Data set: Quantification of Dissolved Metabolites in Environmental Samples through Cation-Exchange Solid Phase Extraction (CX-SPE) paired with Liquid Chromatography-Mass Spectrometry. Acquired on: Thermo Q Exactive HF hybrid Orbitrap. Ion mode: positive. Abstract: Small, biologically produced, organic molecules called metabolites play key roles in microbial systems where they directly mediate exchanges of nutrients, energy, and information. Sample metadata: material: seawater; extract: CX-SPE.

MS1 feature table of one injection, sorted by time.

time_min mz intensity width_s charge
7.87 266.173 1.9e4 7 -
7.87 202.130 1.7e4 8 -
7.89 154.061 4.4e4 15 -
7.89 145.061 2.4e4 9 -
7.89 512.504 1.9e4 9 -
7.90 163.050 5.2e4 10 -
7.90 174.113 4.7e4 28 -
7.90 141.114 2.6e4 113 -
7.90 285.182 2.0e4 18 -
7.90 189.074 2.0e4 8 -
7.90 126.086 2.0e4 15 -
7.92 196.072 5.1e4 24 -
7.92 237.076 2.3e4 13 -
7.92 427.155 2.2e4 45 -
7.92 92.071 1.7e4 7 -
7.93 133.072 6.6e4 10 -
7.93 245.113 2.0e4 14 -
7.93 175.098 1.9e4 38 -
7.93 91.042 1.9e4 13 -
7.93 100.040 1.7e4 10 -
7.95 128.071 2.3e4 16 -
7.95 137.071 2.0e4 18 -
7.95 208.097 1.8e4 12 -
7.96 113.046 4.1e4 16 -
7.96 115.051 4.0e4 17 -
7.96 193.002 2.3e4 19 -
7.96 142.123 2.2e4 18 -
7.96 126.055 1.9e4 12 -
7.96 164.107 1.5e4 6 -
7.98 136.022 4.4e4 42 -
7.98 137.046 4.4e4 17 -
7.98 232.062 3.8e4 130 -
7.98 141.034 3.7e4 12 -
7.98 349.994 2.9e4 28 -
7.98 298.177 2.2e4 6 -
7.98 115.047 1.9e4 9 -
7.98 170.165 1.8e4 24 -
8.00 140.071 1.8e4 15 -
8.01 93.138 4.5e4 15 -
8.01 170.027 2.4e4 10 -
8.03 100.051 7.6e4 13 -
8.03 138.137 3.6e4 13 -
8.03 291.070 2.8e4 16 -
8.03 369.102 2.3e4 19 -
8.03 156.102 2.1e4 20 -
8.03 247.166 2.0e4 8 -
8.03 142.061 1.9e4 5 -
8.04 108.081 2.0e4 40 -
8.04 235.108 1.7e4 9 -
8.06 158.097 1.7e4 7 -
8.07 105.045 1.0e5 8 -
8.07 98.091 3.0e4 7 -
8.07 174.055 2.6e4 12 -
8.07 561.083 2.3e4 14 -
8.07 379.172 2.3e4 11 -
8.07 140.057 2.0e4 31 -
8.07 121.076 1.5e4 22 -
8.07 272.152 1.5e4 42 -
8.09 475.144 4.5e4 46 -
8.09 580.688 3.4e4 25 -
8.09 397.580 3.3e4 10 -
8.09 453.190 2.5e4 36 -
8.09 140.959 2.5e4 39 -
8.09 371.229 2.4e4 12 -
8.09 551.211 2.3e4 24 -
8.09 239.149 2.2e4 8 -
8.09 148.112 2.1e4 12 -
8.09 86.097 1.9e4 26 -
8.09 218.936 1.8e4 12 -
8.09 108.056 1.8e4 14 -
8.09 89.060 1.5e4 8 -
8.11 195.088 3.2e4 127 -
8.11 340.620 3.1e4 34 -
8.11 162.103 2.5e4 43 -
8.11 268.113 2.4e4 12 -
8.11 302.306 2.3e4 12 -
8.11 122.060 2.1e4 19 -
8.11 204.124 1.9e4 12 -
8.11 406.057 1.9e4 8 -
8.11 257.165 1.7e4 9 -
8.11 182.118 1.6e4 12 -
8.12 121.040 6.4e4 12 -
8.12 112.040 3.3e4 19 -
8.12 202.108 1.9e4 12 -
8.12 216.124 1.8e4 13 -
8.12 319.055 1.7e4 6 -
8.14 182.081 5.9e4 37 -
8.14 157.061 5.5e4 20 -
8.14 462.144 2.3e4 24 -
8.14 164.093 2.1e4 6 -
8.14 97.065 2.0e4 15 -
8.14 189.020 1.9e4 24 -
8.14 394.190 1.6e4 7 -
8.14 212.165 1.4e4 9 -
8.15 142.123 2.5e4 28 -
8.15 128.071 1.9e4 27 -
8.15 161.092 1.6e4 21 -
8.15 209.129 1.5e4 10 -
8.18 163.075 2.5e4 165 -
8.18 195.113 2.2e4 45 -
8.18 126.086 2.0e4 10 -
8.18 208.170 1.7e4 5 -
8.20 126.078 3.6e4 10 -
8.20 170.100 2.5e4 23 -
8.20 157.074 2.2e4 9 -
8.20 153.102 2.0e4 13 -
8.20 198.186 1.8e4 8 -
8.22 88.113 7.9e4 175 -
8.22 184.072 5.7e4 20 -
8.22 252.025 2.4e4 23 -
8.22 379.172 2.2e4 7 -
8.22 154.087 2.2e4 19 -
8.22 137.108 2.1e4 19 -
8.22 111.069 1.9e4 8 -
8.22 227.444 1.9e4 6 -
8.22 76.076 1.8e4 9 -
8.22 187.072 1.8e4 8 -
8.22 163.087 1.8e4 7 -
8.22 67.030 1.6e4 14 -
8.22 147.077 1.5e4 8 -
8.23 229.199 2.1e4 25 -
8.23 336.148 1.9e4 13 -
8.23 602.662 1.7e4 4 -
8.23 410.375 1.4e4 8 -
8.25 216.096 2.6e4 26 -
8.25 222.134 2.5e4 13 -
8.25 130.061 2.0e4 25 -
8.25 235.108 2.0e4 13 -
8.25 313.144 1.9e4 18 -
8.26 126.896 3.4e4 8 -
8.26 226.108 2.9e4 35 -
8.26 261.121 2.6e4 66 -
8.26 161.096 2.4e4 10 -
8.26 182.015 2.2e4 7 -
8.26 98.061 2.1e4 33 -
8.26 150.092 1.8e4 17 -
8.28 547.073 4.5e4 8 -
8.28 239.149 2.2e4 8 -
8.28 176.128 1.6e4 17 -
8.28 397.398 1.6e4 7 -
8.28 590.065 1.5e4 7 -
8.28 289.176 1.5e4 9 -
8.29 549.071 5.7e4 8 -
8.29 337.983 5.1e4 9 -
8.29 124.898 2.6e4 8 -
8.29 176.092 2.2e4 35 -
8.29 279.159 2.2e4 14 -
8.29 526.098 2.1e4 8 -
8.29 139.098 1.7e4 8 -
8.29 139.074 1.5e4 4 -
8.31 335.986 4.8e4 9 -
8.31 133.064 4.0e4 12 -
8.31 497.118 3.6e4 8 -
8.31 385.197 3.4e4 141 -
8.31 496.120 3.4e4 9 -
8.31 209.154 2.6e4 118 -
8.31 247.166 2.1e4 7 -
8.31 115.051 1.9e4 15 -
8.31 132.066 1.9e4 29 -
8.31 245.113 1.8e4 31 -
8.31 238.108 1.8e4 13 -
8.31 298.176 1.7e4 15 -
8.31 172.097 1.7e4 10 -
8.33 201.087 1.9e4 14 -
8.33 257.165 1.9e4 7 -
8.33 89.060 1.8e4 6 -
8.33 266.173 1.8e4 8 -
8.34 146.081 2.0e4 26 -
8.36 244.118 2.2e4 22 -
8.36 312.145 1.6e4 6 -
8.37 140.034 4.1e4 13 -
8.37 100.087 2.4e4 16 -
8.37 223.031 2.3e4 20 -
8.37 422.203 1.8e4 14 -
8.37 233.915 1.7e4 19 -
8.39 141.066 5.7e4 20 -
8.39 180.066 2.0e4 6 -
8.40 160.108 5.5e4 19 -
8.40 146.118 5.3e4 18 -
8.40 136.994 2.7e4 63 -
8.40 104.107 2.2e4 8 -
8.40 131.126 2.1e4 35 -
8.40 136.076 2.1e4 42 -
8.40 153.077 2.0e4 13 -
8.40 100.051 1.9e4 12 -
8.40 137.071 1.9e4 41 -
8.40 121.076 1.7e4 6 -
8.42 106.053 5.5e4 10 -
8.42 474.647 3.2e4 28 -
8.42 143.154 3.1e4 50 -
8.42 239.103 2.2e4 14 -
8.42 170.027 2.0e4 21 -
8.42 294.155 1.9e4 10 -
8.42 163.087 1.8e4 9 -
8.42 202.180 1.8e4 9 -
8.42 226.211 1.8e4 11 -
8.42 117.103 1.5e4 6 -
8.44 579.688 4.0e4 25 -
8.44 167.082 1.9e4 23 -
8.45 369.102 2.5e4 28 -
